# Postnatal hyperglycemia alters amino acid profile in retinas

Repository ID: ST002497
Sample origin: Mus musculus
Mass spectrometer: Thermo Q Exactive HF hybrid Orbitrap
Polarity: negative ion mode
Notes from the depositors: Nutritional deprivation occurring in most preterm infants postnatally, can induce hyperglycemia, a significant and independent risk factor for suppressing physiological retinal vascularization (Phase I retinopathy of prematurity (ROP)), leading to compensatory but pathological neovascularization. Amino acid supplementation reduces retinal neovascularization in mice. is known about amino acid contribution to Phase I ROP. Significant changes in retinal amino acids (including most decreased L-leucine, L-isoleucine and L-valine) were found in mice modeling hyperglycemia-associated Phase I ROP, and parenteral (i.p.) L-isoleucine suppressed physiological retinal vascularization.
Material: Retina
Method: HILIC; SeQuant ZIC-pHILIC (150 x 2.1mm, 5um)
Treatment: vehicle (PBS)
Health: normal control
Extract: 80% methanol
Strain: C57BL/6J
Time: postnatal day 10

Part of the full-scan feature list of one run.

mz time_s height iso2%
101.9796 1477 5.0e4 -
100.0004 1477 4.4e4 -
738.7570 1477 4.4e4 -
453.8496 1477 3.9e4 -
579.8105 1477 3.3e4 -
683.4394 1477 2.8e4 -
515.8500 1477 2.0e4 -
568.8325 1477 2.0e4 -
579.8234 1477 1.2e4 -
665.7787 1478 7.4e4 -
632.7924 1478 4.6e4 -
431.8675 1478 4.4e4 -
200.9563 1478 3.3e4 -
654.7879 1478 2.9e4 -
144.9431 1478 2.7e4 -
754.0830 1478 2.5e4 -
91.0053 1478 2.3e4 -
767.4134 1478 2.2e4 -
348.8874 1478 2.2e4 -
789.4044 1478 2.1e4 -
295.4048 1478 1.7e4 -
178.9743 1478 1.7e4 -
166.9168 1478 1.5e4 -
160.9636 1478 1.4e4 -
613.2982 1478 1.4e4 -
601.8050 1478 1.3e4 -
696.7713 1478 1.2e4 -
718.7612 1479 9.7e4 -
930.6906 1479 5.4e4 -
250.9391 1479 5.1e4 -
368.3832 1479 3.6e4 -
473.8588 1479 2.5e4 -
873.3779 1479 1.6e4 -
451.8768 1479 1.3e4 -
760.7519 1479 1.3e4 -
84.9894 1479 1.2e4 -
950.6855 1479 1.2e4 -
686.2760 1479 1.2e4 -
633.2943 1479 1.1e4 -
106.0398 1481 3.7e4 -
162.9960 1481 2.4e4 -
908.7071 1481 1.8e4 -
166.9947 1481 1.5e4 -
838.0564 1481 1.5e4 -
652.7892 1482 1.4e4 -
348.3869 1484 4.3e4 -
101.0023 1486 7.7e4 -
91.0387 1486 2.5e4 -
100.9665 1489 4.6e4 -
693.7619 1489 1.4e4 -
620.7830 1490 1.7e4 -
726.7488 1490 1.4e4 -
746.7435 1490 1.3e4 -
640.7793 1490 1.3e4 -
673.7656 1492 1.9e4 -
567.8012 1492 1.6e4 -
439.8545 1492 1.3e4 -
662.7731 1492 1.2e4 -
408.8544 1493 9.7e4 -
375.8686 1493 6.2e4 -
628.7706 1493 3.9e4 -
562.7985 1493 2.4e4 -
840.7001 1493 1.8e4 -
734.7347 1493 1.8e4 -
461.8366 1493 1.7e4 -
681.7530 1493 1.4e4 -
409.3560 1493 1.2e4 -
522.8060 1495 4.1e4 -
500.8243 1495 2.9e4 -
342.8826 1495 1.6e4 -
386.8730 1495 1.5e4 -
397.8642 1495 1.3e4 -
456.8342 1496 3.9e4 -
363.8593 1496 3.9e4 -
383.8555 1496 2.4e4 -
394.8597 1496 1.6e4 -
246.9033 1496 1.3e4 -
350.8697 1497 1.0e5 10
424.8286 1497 3.3e4 -
372.8776 1497 2.5e4 -
371.8463 1497 2.0e4 -
644.7446 1497 2.0e4 -
456.8599 1497 1.8e4 -
284.8978 1497 1.2e4 -
178.9330 1499 9.1e4 -
432.8154 1499 7.9e4 -
288.8953 1499 3.4e4 -
538.7801 1499 2.7e4 -
516.7983 1499 2.2e4 -
472.8081 1499 1.9e4 -
660.7187 1499 1.5e4 -
578.7728 1499 1.4e4 -
366.8436 1500 6.4e4 -
94.9959 1500 2.3e4 -
388.8518 1500 2.0e4 -
554.7539 1500 1.7e4 -
532.7721 1500 1.6e4 -
266.9132 1500 1.6e4 -
410.8335 1500 1.4e4 -
328.8492 1500 1.1e4 -
326.8510 1502 8.7e4 -
448.7895 1502 4.6e4 -
440.8024 1502 1.5e4 -
472.8339 1502 1.5e4 -
382.8176 1503 4.2e4 -
304.8691 1503 4.2e4 -
262.8773 1503 1.8e4 -
426.8074 1503 1.6e4 -
488.8079 1503 1.5e4 -
570.7279 1503 1.2e4 -
464.7633 1505 3.6e4 -
404.8254 1505 3.3e4 -
548.7463 1505 1.3e4 -
200.9409 1506 8.6e4 -
342.8249 1506 7.3e4 -
398.7915 1506 2.6e4 -
91.0052 1506 2.3e4 -
344.8231 1506 1.8e4 -
564.7202 1506 1.4e4 -
480.7372 1507 3.1e4 -
91.0386 1507 2.5e4 -
442.7812 1507 1.6e4 -
504.7820 1507 1.6e4 -
101.0030 1507 1.3e4 -
358.7989 1509 6.7e4 -
96.9762 1509 5.7e4 -
116.9815 1509 3.6e4 -
160.9857 1509 2.2e4 -
458.7553 1509 2.1e4 -
94.9965 1509 2.1e4 -
558.7116 1514 1.1e4 -
620.7127 1516 1.3e4 -
117.9535 1519 3.7e4 -
156.9508 1519 2.8e4 -
244.9310 1519 2.5e4 -
140.9384 1519 2.0e4 -
184.9284 1520 2.4e4 -
91.0369 1520 1.9e4 -
116.9808 1523 1.0e5 -
238.8637 1523 3.1e4 -
161.9434 1523 2.4e4 -
161.9562 1523 2.1e4 -
222.8766 1523 1.7e4 -
202.9170 1523 1.5e4 -
282.8871 1524 5.8e4 -
93.0177 1524 5.2e4 -
236.9279 1524 1.9e4 -
712.5979 1524 1.7e4 -
698.6869 1524 1.7e4 -
656.6646 1524 1.4e4 -
296.8231 1524 1.4e4 -
736.6425 1524 1.2e4 -
222.8845 1525 7.5e4 -
96.9762 1525 5.9e4 -
210.8809 1525 4.4e4 -
96.9878 1525 4.2e4 -
194.9069 1525 3.8e4 -
134.9147 1525 3.3e4 -
598.7303 1525 2.9e4 -
500.7715 1525 2.3e4 -
650.5975 1525 1.4e4 -
276.8943 1525 1.1e4 -
160.9855 1527 7.2e4 -
498.7738 1527 6.8e4 -
106.0398 1527 5.2e4 -
140.0046 1527 4.7e4 -
114.9350 1527 4.5e4 -
92.0242 1527 4.3e4 -
183.9643 1527 3.7e4 -
96.0016 1527 2.7e4 -
340.8130 1527 2.0e4 -
256.8692 1527 1.7e4 -
140.9713 1527 1.6e4 -
212.8791 1527 1.6e4 -
606.6853 1527 1.4e4 -
72.9571 1527 1.2e4 -
144.9532 1527 1.2e4 -
150.9583 1527 1.2e4 -
320.8429 1528 1.0e5 -
254.8710 1528 8.3e4 -
536.7297 1528 6.8e4 45
430.7391 1528 5.2e4 -
474.7291 1528 5.1e4 -
420.7993 1528 5.0e4 -
512.6849 1528 4.7e4 -
172.9248 1528 3.6e4 -
218.9131 1528 3.5e4 -
278.8512 1528 3.3e4 -
476.7272 1528 2.3e4 -
360.7971 1528 2.3e4 -
612.6416 1528 1.7e4 -
232.9043 1528 1.6e4 -
525.7066 1528 1.6e4 -
714.5961 1528 1.5e4 -
605.6861 1528 1.4e4 -
675.6420 1528 1.2e4 -
416.7634 1528 1.2e4 -
624.6640 1528 1.2e4 -
162.9523 1529 9.3e4 -
74.9666 1529 6.5e4 -
